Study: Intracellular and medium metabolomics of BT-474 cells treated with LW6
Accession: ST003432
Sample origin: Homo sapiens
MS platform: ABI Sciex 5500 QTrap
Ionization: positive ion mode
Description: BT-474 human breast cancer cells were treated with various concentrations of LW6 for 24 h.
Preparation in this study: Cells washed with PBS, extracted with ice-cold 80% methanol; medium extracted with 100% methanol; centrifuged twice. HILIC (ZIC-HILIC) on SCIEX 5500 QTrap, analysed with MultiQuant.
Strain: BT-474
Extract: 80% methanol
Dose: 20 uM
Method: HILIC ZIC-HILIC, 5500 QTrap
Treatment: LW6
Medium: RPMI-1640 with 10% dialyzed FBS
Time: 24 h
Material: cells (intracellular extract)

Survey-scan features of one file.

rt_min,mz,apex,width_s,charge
4.42,86.096,4.3e6,12,-
4.42,69.070,3.6e6,12,-
4.78,122.027,2.5e4,11,-
5.26,69.070,7.0e3,5,-
5.34,69.070,5.5e3,5,-
5.99,122.027,4.8e4,26,-
6.37,90.055,8.8e6,18,-
6.92,76.039,2.4e6,14,-
10.01,60.080,6.5e5,22,-
10.71,60.080,3.6e4,6,-
